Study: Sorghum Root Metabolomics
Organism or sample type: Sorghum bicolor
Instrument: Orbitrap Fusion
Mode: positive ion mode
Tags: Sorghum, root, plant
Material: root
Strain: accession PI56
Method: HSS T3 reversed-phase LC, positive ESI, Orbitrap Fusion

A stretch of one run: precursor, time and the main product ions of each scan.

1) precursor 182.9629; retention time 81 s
# dominant (>30%)
134.9984, 153.0091, 162.9932
# intermediate (5-30%)
116.9881, 144.9829
# minor (<5%)
105.0025

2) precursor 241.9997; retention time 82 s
# dominant (>30%)
190.9890, 218.9840
# intermediate (5-30%)
134.9989, 153.0096, 162.9940
# minor (<5%)
172.9788, 200.9740, 231.9700

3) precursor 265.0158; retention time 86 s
# dominant (>30%)
190.9884, 218.9834
# intermediate (5-30%)
134.9984, 162.9934, 172.9779, 200.9728
# minor (<5%)
144.9829, 153.0090

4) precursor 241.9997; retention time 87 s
# dominant (>30%)
190.9883, 218.9833
# intermediate (5-30%)
134.9984, 153.0090, 162.9933

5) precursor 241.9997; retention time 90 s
# dominant (>30%)
190.9882, 218.9831
# intermediate (5-30%)
134.9983, 153.0089, 162.9932

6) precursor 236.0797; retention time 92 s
# dominant (>30%)
162.0426
# intermediate (5-30%)
149.0109, 177.0662
# minor (<5%)
202.9519

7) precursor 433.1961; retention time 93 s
# dominant (>30%)
149.0106, 236.0791
# intermediate (5-30%)
162.0423, 177.0657, 192.0892, 253.0543, 281.0494

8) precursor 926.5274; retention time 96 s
# dominant (>30%)
354.7736, 370.7479, 438.7351
# intermediate (5-30%)
122.9247, 212.8419, 386.7218, 422.7594, 454.7088
# minor (<5%)
214.8402, 272.0382, 338.8009, 370.7032, 377.9977, 407.7384

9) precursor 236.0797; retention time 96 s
# dominant (>30%)
162.0426
# intermediate (5-30%)
149.0109, 177.0661

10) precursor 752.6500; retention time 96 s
# dominant (>30%)
212.8419, 280.8295
# intermediate (5-30%)
122.9239, 196.8679, 264.8552, 296.8034, 348.8167, 364.7910
# minor (<5%)
214.8405, 251.0296, 332.8450, 370.7497, 372.7398

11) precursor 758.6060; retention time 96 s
# dominant (>30%)
354.7731, 370.7475
# intermediate (5-30%)
122.9239, 212.8417, 214.8407, 251.0295, 338.7996, 364.7896, 386.7210, 438.7357
# minor (<5%)
196.8689, 235.0565, 296.8060, 348.8179, 354.7228, 394.9038, 440.7329, 623.4588, 687.4795

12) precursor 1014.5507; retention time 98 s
# dominant (>30%)
122.9240, 206.8856, 274.8734, 290.8474
# intermediate (5-30%)
190.9115, 251.0305, 358.8350, 442.7971
# minor (<5%)
235.0566, 258.8990, 496.1090, 621.0477

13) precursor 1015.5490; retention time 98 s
# dominant (>30%)
122.9241, 206.8858, 208.8839, 274.8737, 290.8476
# intermediate (5-30%)
124.9222, 190.9115, 208.9729, 251.0318, 276.8715, 292.8462, 360.8315
# minor (<5%)
229.1570, 358.8366, 442.7968

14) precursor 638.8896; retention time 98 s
# dominant (>30%)
235.0566, 251.0305
# minor (<5%)
318.9385

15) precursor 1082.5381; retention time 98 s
# dominant (>30%)
122.9241, 206.8855, 274.8730, 290.8471
# intermediate (5-30%)
190.9113, 206.8642, 251.0300, 258.8989, 292.8459, 358.8365, 426.8208, 569.8866
# minor (<5%)
122.9715, 208.8838, 400.8873, 442.8000, 460.7644, 510.7873, 604.6520

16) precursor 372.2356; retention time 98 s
# dominant (>30%)
95.0599, 154.1335, 198.1234
# intermediate (5-30%)
175.1186

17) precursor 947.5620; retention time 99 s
# dominant (>30%)
122.9241, 206.8858, 208.8841, 208.9725, 290.8475
# intermediate (5-30%)
124.9223, 190.9127, 274.8735, 276.8714, 292.8463, 292.9342
# minor (<5%)
233.8813, 251.0307, 314.9169, 330.8923, 358.8352, 492.8738, 510.5548, 719.2184, 738.2880

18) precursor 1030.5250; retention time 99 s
# dominant (>30%)
122.9241, 206.8858, 290.8477
# intermediate (5-30%)
190.9123, 251.0315, 274.8733
# minor (<5%)
208.9730, 355.9450, 442.7956, 991.5621

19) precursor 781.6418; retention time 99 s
# dominant (>30%)
122.9240, 206.8855, 208.8837, 208.9722
# intermediate (5-30%)
124.9220, 190.9116, 192.9982, 210.8823, 210.9704, 274.8737, 276.8710, 290.8462, 292.8462, 292.9345, 344.9977
# minor (<5%)
192.9089, 294.8428, 294.9314, 316.9133, 356.3538, 361.8018

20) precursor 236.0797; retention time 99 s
# dominant (>30%)
162.0427
# intermediate (5-30%)
149.0109, 177.0662

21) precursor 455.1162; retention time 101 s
# dominant (>30%)
112.8952
# intermediate (5-30%)
208.9720, 455.1162
# minor (<5%)
210.9703, 247.9118

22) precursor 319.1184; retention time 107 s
# dominant (>30%)
104.1065, 184.0637
# intermediate (5-30%)
136.0615

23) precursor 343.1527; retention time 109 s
# dominant (>30%)
152.0565, 197.0555
# intermediate (5-30%)
153.0410, 168.0766, 214.0822
# minor (<5%)
113.0345, 117.0637, 135.0289, 184.0628, 215.1734, 246.0969

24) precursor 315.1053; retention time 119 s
# dominant (>30%)
315.1047
# intermediate (5-30%)
80.9076, 82.7833, 108.6073, 150.6824, 173.5019, 173.5200, 275.6660

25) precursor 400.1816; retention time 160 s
# dominant (>30%)
136.0613, 268.1039
# intermediate (5-30%)
178.0717, 232.0825, 250.0929
# minor (<5%)
118.0854, 187.1078, 208.0815, 209.9780, 268.0703

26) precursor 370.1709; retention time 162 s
# dominant (>30%)
86.0959, 132.1013
# intermediate (5-30%)
110.0707

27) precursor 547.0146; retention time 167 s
# dominant (>30%)
235.0027, 283.0026, 310.9978, 329.0082, 336.9770, 354.9876, 372.9983
# intermediate (5-30%)
163.0180, 173.0018, 182.0079, 216.9922, 239.0131, 257.0230, 264.9921, 267.0083, 285.0221, 292.9875, 301.0125
# minor (<5%)
139.0033, 257.7410, 510.7687

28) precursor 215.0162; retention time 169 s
# dominant (>30%)
116.0701
# minor (<5%)
99.9227, 100.1288, 209.8202

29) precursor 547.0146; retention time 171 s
# dominant (>30%)
235.0022, 283.0027, 310.9975, 329.0081, 336.9766, 354.9872, 372.9977
# intermediate (5-30%)
139.0017, 173.0016, 177.0542, 191.0131, 216.9917, 239.0128, 257.0233, 264.9897, 267.0075, 285.0211, 292.9863, 301.0138
# minor (<5%)
89.0730, 163.0167, 301.7203

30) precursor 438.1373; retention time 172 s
# dominant (>30%)
276.0839, 335.1100, 438.1369
# intermediate (5-30%)
82.0259, 379.1014
# minor (<5%)
107.9423, 184.8229, 195.9028, 336.1075

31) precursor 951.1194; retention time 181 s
# dominant (>30%)
492.1397
# intermediate (5-30%)
362.0768, 403.0922, 456.1180, 474.1289
# minor (<5%)
202.1067, 344.0664, 492.0560, 492.2235

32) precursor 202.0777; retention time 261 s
# dominant (>30%)
86.0959
# intermediate (5-30%)
132.1013, 173.4983, 173.5165
# minor (<5%)
108.8325

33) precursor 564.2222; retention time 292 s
# dominant (>30%)
198.0216, 270.0790
# intermediate (5-30%)
133.0966, 252.0687, 384.1593, 402.1697
# minor (<5%)
148.0661, 160.0050, 173.0242, 183.1551, 269.2874

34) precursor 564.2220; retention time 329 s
# dominant (>30%)
198.0217, 270.0792
# intermediate (5-30%)
252.0684, 384.1580, 402.1690
# minor (<5%)
115.0861, 116.0703, 133.0965, 160.0060, 182.0267, 355.3533, 548.3735

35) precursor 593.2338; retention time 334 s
# dominant (>30%)
188.0704, 269.0811
# intermediate (5-30%)
146.0599, 155.0700, 205.0968, 209.0802, 227.0917
# minor (<5%)
181.0491, 195.9369, 550.7695

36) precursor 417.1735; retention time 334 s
# dominant (>30%)
237.1091, 255.0650
# intermediate (5-30%)
172.8326, 191.1033, 255.1205, 399.1632

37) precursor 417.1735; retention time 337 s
# dominant (>30%)
237.1093, 255.0647
# intermediate (5-30%)
191.1041, 255.1186, 399.1626
# minor (<5%)
203.0509, 248.9178

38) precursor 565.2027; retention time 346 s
# dominant (>30%)
188.0704
# intermediate (5-30%)
146.0597, 205.0972
# minor (<5%)
118.0648, 144.0803, 159.0912

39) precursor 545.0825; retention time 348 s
# dominant (>30%)
246.9922, 275.9921
# intermediate (5-30%)
123.0433, 173.9605, 181.9647, 190.0321, 197.9607, 199.9769, 203.9704, 233.9814, 235.9755, 258.9928, 276.9998, 287.9948, 289.0023, 294.0025
# minor (<5%)
227.9697

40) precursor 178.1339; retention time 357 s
# dominant (>30%)
178.1333
# intermediate (5-30%)
173.4983, 173.5171
# minor (<5%)
81.9924, 138.6746

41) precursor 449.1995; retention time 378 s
# dominant (>30%)
449.1991
# intermediate (5-30%)
85.2953, 172.4696, 173.5060, 287.0552
# minor (<5%)
100.7407, 256.7540

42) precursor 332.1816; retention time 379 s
# dominant (>30%)
86.0959
# intermediate (5-30%)
83.3137, 126.3362, 148.4962, 148.5167, 173.5109, 199.8522, 224.6867

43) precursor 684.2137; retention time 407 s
# dominant (>30%)
147.0436
# intermediate (5-30%)
164.0703, 291.0862, 324.9041, 552.4805, 562.4421, 580.7881

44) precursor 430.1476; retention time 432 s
# dominant (>30%)
269.0802
# intermediate (5-30%)
173.4991, 173.5172, 212.4650, 363.3702, 369.0307

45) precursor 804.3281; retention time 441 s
# dominant (>30%)
149.0591, 181.0854, 209.0804
# intermediate (5-30%)
121.0645, 177.0539, 193.0851, 224.1129
# minor (<5%)
125.8409, 163.0367, 167.0707, 191.0699, 206.1015, 439.9791, 466.2674, 711.3479

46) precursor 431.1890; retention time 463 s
# dominant (>30%)
269.0805, 431.1885
# intermediate (5-30%)
86.0959, 173.0914, 201.0870, 269.1335
# minor (<5%)
201.1228

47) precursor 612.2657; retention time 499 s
# dominant (>30%)
287.0548, 288.0583, 450.1124
# intermediate (5-30%)
96.0501, 115.0379, 149.0587, 177.0550, 181.0852, 207.0787, 209.0807, 329.0667, 449.1070

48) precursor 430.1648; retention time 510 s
# dominant (>30%)
160.0059, 198.0217
# intermediate (5-30%)
252.0689, 269.0753

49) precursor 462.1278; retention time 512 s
# dominant (>30%)
154.0163
# intermediate (5-30%)
85.0281, 124.0928, 153.9714, 187.1092, 261.8955, 454.4708

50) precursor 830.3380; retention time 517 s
# dominant (>30%)
247.9972, 250.0648, 268.0754, 292.0756, 298.0865, 322.0861, 334.0858, 346.0862
# intermediate (5-30%)
210.0327, 215.9709, 223.0049, 228.0435, 238.0647, 267.0677, 280.0754, 282.0542, 282.0920, 286.0850, 308.0702, 310.0858, 335.0933, 340.0967, 353.1046, 364.0959, 376.0970, 394.1079, 412.1171, 424.1187

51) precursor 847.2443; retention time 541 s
# dominant (>30%)
173.5093, 523.1389, 685.1918
# minor (<5%)
84.0798, 179.3427
